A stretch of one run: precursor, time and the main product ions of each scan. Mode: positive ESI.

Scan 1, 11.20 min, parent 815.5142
top [above 60% of base peak]	815.5135
high [25-60%]	226.9521
mid [5-25%]	158.9646,231.1612,265.9727,283.3264,417.2571,475.8078,512.3137,609.8894,732.4832,767.5166,800.0267,813.4742

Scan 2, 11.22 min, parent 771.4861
top [above 60% of base peak]	771.4850
high [25-60%]	226.9507,430.9160
mid [5-25%]	158.9650,197.1212,265.9640,362.9277,417.7609,469.9297,494.5601,498.8995,566.8939,723.4910,768.7996

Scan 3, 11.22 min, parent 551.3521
top [above 60% of base peak]	551.3546
mid [5-25%]	129.9880,254.2920,362.9219,385.1716,478.1022,481.2669,483.3804,492.5556,497.2747,497.9059,520.5673,549.3721,549.4545

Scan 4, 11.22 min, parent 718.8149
top [above 60% of base peak]	718.8109
mid [5-25%]	177.1128,226.9519,362.9322,430.9110,438.2832,441.3467,515.8870,524.8334,715.4130,715.5066,716.0573,716.5100,716.7838

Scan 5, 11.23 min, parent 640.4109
top [above 60% of base peak]	640.4086
high [25-60%]	638.6678
mid [5-25%]	122.0948,158.9644,261.1356,265.9612,365.9386,453.2822,485.2945,590.8752,620.3680,637.3317,637.4083,638.1962

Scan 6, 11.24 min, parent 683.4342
top [above 60% of base peak]	683.4348
mid [5-25%]	214.1446,226.9482,236.1503,244.1381,271.0831,294.9453,366.9600,401.9346,446.7805,471.2798,557.2985,613.3320,614.3492

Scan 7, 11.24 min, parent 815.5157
top [above 60% of base peak]	815.5054
mid [5-25%]	161.1349,200.9512,242.9237,277.1858,430.9072,494.5590,533.3461,635.4544,677.0839,680.7036,748.5789,772.9846,811.0638

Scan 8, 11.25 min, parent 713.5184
top [above 60% of base peak]	713.5201
high [25-60%]	711.4247
mid [5-25%]	141.0560,158.9647,167.1061,202.1011,226.9516,311.2797,362.9222,388.8523,410.2614,504.8254,569.8759,709.4878

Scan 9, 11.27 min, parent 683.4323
top [above 60% of base peak]	683.4367
mid [5-25%]	226.9533,405.2621,421.2753,538.3404,544.4995,613.3518,648.4392,680.9791,681.3977
low [below 5%]	169.1422,591.4034,679.9978,681.2148

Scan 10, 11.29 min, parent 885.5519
top [above 60% of base peak]	885.5519
mid [5-25%]	494.5706,825.5302
low [below 5%]	226.9521,362.9232,376.2564,392.9294,430.9235,446.2849,487.2588,495.5686,614.9235,815.5109,826.5356

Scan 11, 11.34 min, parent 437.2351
top [above 60% of base peak]	437.2367
mid [5-25%]	168.0412,171.0603,184.8952,203.1805,252.9008,347.1725,349.1109,352.2864,353.1125,365.2386,371.1668,434.2987
low [below 5%]	434.4317

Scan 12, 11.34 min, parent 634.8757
top [above 60% of base peak]	226.9494
high [25-60%]	158.9640,362.9268,430.9119
mid [5-25%]	135.0836,147.0804,182.0872,261.1325,363.9192,373.2122,551.3381,569.3181,587.4678,632.6102

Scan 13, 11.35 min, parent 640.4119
top [above 60% of base peak]	640.4078
high [25-60%]	242.9298,569.3160
mid [5-25%]	156.0820,185.0750,226.9481,246.1542,265.9606,345.1174,358.2434,520.5781,637.4376,637.6737,638.4005

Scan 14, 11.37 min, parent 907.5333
top [above 60% of base peak]	907.5316
high [25-60%]	226.9500,494.5685,566.8941,903.5638
mid [5-25%]	158.9670,362.9300,430.9107,492.2460,495.5685,634.8740,770.8537,904.5692,905.5648

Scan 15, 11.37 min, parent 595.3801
top [above 60% of base peak]	595.3795
mid [5-25%]	174.0854,184.1125,226.9513,252.8756,362.9275,455.1024,525.2855,526.2891,532.5928,553.4461,555.4517,556.4506,593.4619

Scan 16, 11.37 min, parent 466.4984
top [above 60% of base peak]	466.4997
high [25-60%]	463.7776
mid [5-25%]	159.8416,226.9529,228.2387,242.2883,243.2527,265.9608,291.0940,401.2335,463.2899,464.2786,464.3069,464.5124

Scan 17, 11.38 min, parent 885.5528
top [above 60% of base peak]	885.5543
low [below 5%]	226.9518,270.9842,433.2709,452.5208,459.2224,487.2477,494.5736,515.2353,575.2645,594.2880,825.5307,826.5353,827.5499

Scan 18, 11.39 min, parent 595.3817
top [above 60% of base peak]	595.3827
high [25-60%]	226.9522
mid [5-25%]	283.2633,293.1696,492.5556,525.2910,526.2935,531.3774,531.4968,553.4551,554.4486,555.4469,556.4384,593.3793

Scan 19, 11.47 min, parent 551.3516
top [above 60% of base peak]	551.3555
mid [5-25%]	140.9641,155.0719,156.0748,226.9496,256.2641,327.2424,387.1945,427.2321,481.2634,482.2520,509.5406,534.5593,548.8697

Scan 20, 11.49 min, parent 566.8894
top [above 60% of base peak]	158.9643,226.9527,362.9289,430.9149
high [25-60%]	523.5610
mid [5-25%]	184.8944,266.9645,294.9467,464.5227,522.5635,564.3737,564.6523,565.3397,565.3705

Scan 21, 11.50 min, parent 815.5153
top [above 60% of base peak]	815.5183
mid [5-25%]	200.9576,226.9537,270.9809,350.2177,379.2901,494.5748,507.3363,538.2586,539.2767,605.3878,771.7762,804.0369,813.0273

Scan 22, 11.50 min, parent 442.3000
top [above 60% of base peak]	442.3001
high [25-60%]	215.1076,275.1087,301.2225,301.2743,304.9785,305.1593,372.9792,399.2401,407.7353,409.7794,439.2462,439.5067,440.5110

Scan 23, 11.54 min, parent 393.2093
top [above 60% of base peak]	393.2105
mid [5-25%]	197.9779,218.1949,226.9537,324.1180,351.1378,377.3927
low [below 5%]	123.9407,255.1059,324.9067,380.4650,391.1205,391.1883,391.2470

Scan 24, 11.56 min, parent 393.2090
top [above 60% of base peak]	393.2116
mid [5-25%]	226.9584
low [below 5%]	158.9697,170.9857,209.0388,227.1971,275.2222,317.0841,320.8876,327.0382,327.2290,349.1870,391.1671,391.3217

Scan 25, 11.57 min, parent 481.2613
top [above 60% of base peak]	481.2646
mid [5-25%]	111.0430,210.0471,235.2072,255.2972,311.7026,354.7991,395.1707,419.2614,439.3466,441.2996,479.2419
low [below 5%]	227.0921,282.3167

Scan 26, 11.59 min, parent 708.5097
top [above 60% of base peak]	495.2652,551.3294,663.4522
high [25-60%]	496.2722,607.3917,664.4626,708.5072
mid [5-25%]	226.9470,430.9072,497.2709,552.3309,639.4191,665.4629,706.6039

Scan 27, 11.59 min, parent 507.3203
top [above 60% of base peak]	507.3178
high [25-60%]	437.2405
mid [5-25%]	129.9927,167.0083,243.1130,254.2724,284.2962,308.1729,323.3115,441.2950,442.3010,459.2137,463.2496,505.4113

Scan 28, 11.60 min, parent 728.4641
top [above 60% of base peak]	685.4347,686.4399
high [25-60%]	687.4456,728.4629
mid [5-25%]	158.9630,663.4708,688.4407
low [below 5%]	177.1633,592.8189,652.4540,675.5933,716.7003,725.4114,725.4581

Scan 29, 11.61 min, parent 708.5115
top [above 60% of base peak]	495.2621,663.4478,708.5053
high [25-60%]	496.2656,551.3249,664.4517
mid [5-25%]	383.1394,439.1997,440.2050,497.2717,552.3277,553.3301,607.3866,665.4521

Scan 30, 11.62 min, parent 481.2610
top [above 60% of base peak]	481.2575
mid [5-25%]	122.0723,155.0634,208.0710,247.1281,254.2837,345.2451,377.7224,411.1801,433.4676,441.2934,442.3011,447.0601,478.3625

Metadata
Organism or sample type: Cyanobacteria
MS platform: maXis
Preparation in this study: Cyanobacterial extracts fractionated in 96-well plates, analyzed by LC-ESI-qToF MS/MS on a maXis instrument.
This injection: method: LC-ESI-qToF MS/MS, maXis
Dataset: Cyanobacteria
MassIVE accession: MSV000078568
